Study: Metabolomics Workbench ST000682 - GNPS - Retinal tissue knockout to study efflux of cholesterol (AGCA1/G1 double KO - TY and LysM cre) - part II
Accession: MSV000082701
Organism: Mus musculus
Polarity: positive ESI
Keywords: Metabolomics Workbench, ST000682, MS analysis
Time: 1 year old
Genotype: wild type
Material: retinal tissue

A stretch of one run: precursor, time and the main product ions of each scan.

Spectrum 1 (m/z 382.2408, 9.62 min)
59.0528[3]
87.0423[3]
88.1111[2]
102.1283[15]
103.1317[8]
115.0743[4]
121.0256[2]
149.0233[55]
150.0263[79]
151.0286[100]
205.0865[2]
206.0873[5]
207.0910[14]
231.1585[3]
281.1650[15]
281.2119[1]
347.2434[2]
365.2133[2]

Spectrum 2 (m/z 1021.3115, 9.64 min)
59.0628[3]
184.0732[7]
449.3432[21]
451.2174[3]
580.5432[4]
599.4949[7]
606.5508[3]
606.5740[2]
721.4866[100]
721.7100[6]
723.5013[7]
764.7380[3]
782.4503[2]
782.5684[92]
782.6763[3]
782.7262[9]
782.7642[9]
1021.3087[44]

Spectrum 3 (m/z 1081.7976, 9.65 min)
59.0627[1]
385.2720[1]
695.5044[30]
1023.7451[3]
1040.7750[100]
1081.8004[27]

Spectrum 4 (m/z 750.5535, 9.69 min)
88.1128[3]
149.0222[11]
167.0364[1]
279.1588[2]
327.2860[1]
391.2818[9]
407.2544[3]
579.5356[100]
694.4354[1]
694.5402[18]
750.5516[24]

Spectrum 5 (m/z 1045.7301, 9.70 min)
391.2792[2]
579.5339[42]
595.4749[19]
694.5373[10]
695.4975[3]
698.5210[1]
699.4976[1]
699.5396[1]
717.4806[2]
750.5547[15]
940.5676[2]
940.7397[59]
940.8603[1]
945.6912[89]
945.8076[2]
945.8411[2]
1045.7290[100]

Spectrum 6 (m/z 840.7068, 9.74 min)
413.2654[87]
478.3859[8]
495.4409[17]
567.4357[3]
623.4978[3]
655.5653[17]
743.4587[4]
743.6215[2]
763.5125[2]
775.5409[3]
781.5260[2]
793.5517[2]
803.5483[38]
803.6274[30]
803.7433[5]
803.7971[2]
823.7028[2]
840.6978[100]

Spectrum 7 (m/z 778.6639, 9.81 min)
149.0232[23]
227.0231[2]
239.0589[6]
243.0174[3]
255.0555[8]
261.0278[1]
271.0493[14]
289.0592[4]
473.3269[1]
479.3030[7]
491.3405[34]
507.3386[9]
637.5533[4]
731.5881[7]
743.6221[100]
760.6451[4]
761.6367[34]
778.6608[97]

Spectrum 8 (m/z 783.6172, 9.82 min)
184.0728[1]
255.0545[1]
271.0503[2]
289.0604[1]
393.2972[1]
479.3080[1]
491.3410[8]
507.3381[3]
600.5091[1]
637.5535[1]
724.5079[1]
731.5896[2]
743.6237[29]
760.6479[1]
761.6375[8]
778.5703[3]
778.6605[29]
783.6126[100]

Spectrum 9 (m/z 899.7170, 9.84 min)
409.3822[1]
467.4085[1]
481.4249[10]
495.4406[13]
509.4561[19]
523.4709[5]
537.4869[6]
551.5007[1]
565.5215[1]
613.5739[1]
619.4808[1]
621.4815[1]
754.4727[1]
754.5353[3]
754.5778[3]
754.6896[50]
899.7109[100]

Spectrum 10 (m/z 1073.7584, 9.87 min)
573.4858[3]
603.5422[1]
619.5344[1]
623.4997[16]
647.5012[4]
649.5211[2]
899.7078[5]
918.7588[24]
951.7519[3]
968.7667[100]
1073.7511[56]

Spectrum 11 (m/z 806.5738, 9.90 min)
184.0726[8]
301.1410[100]
535.4710[3]
547.4728[1]
806.5671[34]

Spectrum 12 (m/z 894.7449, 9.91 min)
184.0738[2]
301.1406[14]
535.4790[4]
547.4791[2]
549.4827[2]
573.4812[5]
575.5062[11]
597.4881[4]
623.4974[2]
806.5722[43]
806.7234[16]
823.6815[51]
823.7772[7]
847.6674[4]
847.7011[2]
859.7091[5]
877.7164[9]
894.7507[100]

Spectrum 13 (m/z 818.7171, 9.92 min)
121.1025[8]
137.1319[10]
149.0241[12]
184.0685[8]
237.2234[11]
261.1146[11]
261.1359[24]
464.3547[8]
464.3761[38]
464.3945[8]
519.4396[27]
521.4608[43]
523.4559[10]
523.4895[11]
545.4564[18]
547.4760[100]
573.4782[34]
760.6111[23]

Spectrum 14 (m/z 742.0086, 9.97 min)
380.2803[7]
576.8514[1]
577.8537[25]
627.5367[2]
659.9343[11]
742.0113[100]

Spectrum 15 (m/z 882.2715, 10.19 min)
573.4871[10]
575.5036[43]
577.5192[5]
577.8085[2]
578.8175[2]
579.8209[2]
580.8307[1]
599.5023[28]
601.5191[8]
609.8669[1]
610.8727[1]
837.7318[1]
855.7459[12]
872.7708[100]
882.2700[19]

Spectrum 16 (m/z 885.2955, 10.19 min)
573.4905[5]
575.5024[19]
577.8111[5]
578.8230[6]
579.8222[7]
580.8282[36]
581.8325[23]
599.5060[13]
601.5220[4]
610.8770[4]
611.8781[4]
612.8870[19]
613.8889[9]
855.7442[8]
872.7673[71]
882.2655[39]
882.5221[5]
885.2921[100]

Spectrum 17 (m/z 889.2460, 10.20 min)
575.5018[6]
578.8140[2]
579.8228[4]
580.8286[34]
581.8320[21]
582.8431[3]
599.5068[5]
611.8853[2]
612.8869[17]
613.8934[9]
855.7422[4]
872.7720[28]
882.2718[13]
885.1848[1]
885.2879[100]
885.6687[3]
885.7580[16]
889.2407[26]

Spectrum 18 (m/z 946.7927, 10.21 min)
311.2378[2]
313.2728[1]
577.5194[46]
601.5197[3]
623.5038[10]
649.5194[10]
905.7597[7]
922.7871[100]

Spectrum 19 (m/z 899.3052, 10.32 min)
203.1795[5]
269.2286[5]
287.2372[9]
313.2692[12]
339.2906[5]
551.5040[40]
552.5046[15]
577.5217[100]
578.5217[46]
594.8514[4]
595.8511[4]
599.5048[22]
600.5080[11]
625.5191[74]
626.5244[30]
881.7631[31]
882.7688[23]
899.3107[26]

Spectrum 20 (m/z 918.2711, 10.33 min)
611.9376[2]
612.8881[14]
613.8931[100]
614.9003[15]
898.7927[2]
899.7937[6]
915.4241[2]

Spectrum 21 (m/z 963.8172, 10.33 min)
611.9329[2]
612.8884[11]
613.8942[100]
614.8986[11]
918.3563[39]
963.8207[4]

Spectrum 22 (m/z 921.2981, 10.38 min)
575.5048[1]
577.5204[1]
601.5222[1]
611.8779[1]
612.8857[1]
613.8932[5]
614.8969[16]
615.8995[25]
616.9023[23]
617.9049[1]
632.8559[1]
633.8608[1]
874.7899[2]
918.3730[2]
921.3076[100]

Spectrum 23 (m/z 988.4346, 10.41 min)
88.1126[11]
89.0713[1]
612.8831[1]
613.8896[1]
921.2912[1]
922.2998[2]
923.3046[7]
959.3818[32]
981.2639[17]
981.3810[3]
981.6042[1]
981.7797[3]
985.2619[1]
988.4285[100]

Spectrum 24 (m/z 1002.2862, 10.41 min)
102.1276[3]
612.8860[1]
920.2910[8]
922.3016[1]
923.3036[2]
959.3829[12]
981.2651[6]
981.3764[1]
988.3450[2]
988.4293[100]
1002.2890[9]

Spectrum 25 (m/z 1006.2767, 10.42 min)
613.8914[1]
656.5831[2]
917.2568[2]
920.2870[21]
921.2917[18]
923.2970[4]
924.3038[36]
959.3699[10]
962.3052[2]
981.2682[5]
988.4247[100]
1001.8321[1]
1002.3090[26]
1002.4364[56]
1002.8347[12]

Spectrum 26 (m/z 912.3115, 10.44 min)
606.8520[1]
607.8555[15]
608.8614[18]
609.8685[17]
610.8736[12]
611.8795[8]
612.8839[5]
613.8928[7]
905.7611[44]
906.3212[2]
912.3174[100]

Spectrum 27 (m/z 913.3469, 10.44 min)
607.8536[22]
608.8615[91]
609.8678[100]
610.8732[81]
611.8801[56]
612.8847[32]
613.8920[15]
905.7584[9]
910.4065[2]

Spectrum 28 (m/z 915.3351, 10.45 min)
608.8604[3]
609.8686[6]
610.8735[30]
611.8804[31]
612.8865[19]
613.8913[7]
614.8950[1]
912.3238[1]
912.4136[1]
913.3242[11]
913.7894[1]
915.3339[100]

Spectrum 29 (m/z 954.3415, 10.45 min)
609.8681[4]
610.8750[45]
611.8805[50]
612.8873[30]
613.8922[11]
614.8948[1]
915.2562[3]
915.3365[100]
954.3428[14]

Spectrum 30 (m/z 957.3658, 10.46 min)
59.0633[6]
607.5602[1]
608.5682[1]
609.8631[1]
610.8735[24]
611.8770[28]
612.8879[16]
613.8914[6]
865.5336[1]
865.5680[1]
915.3350[87]
954.3481[26]
954.5345[1]
954.8337[20]
957.3693[100]
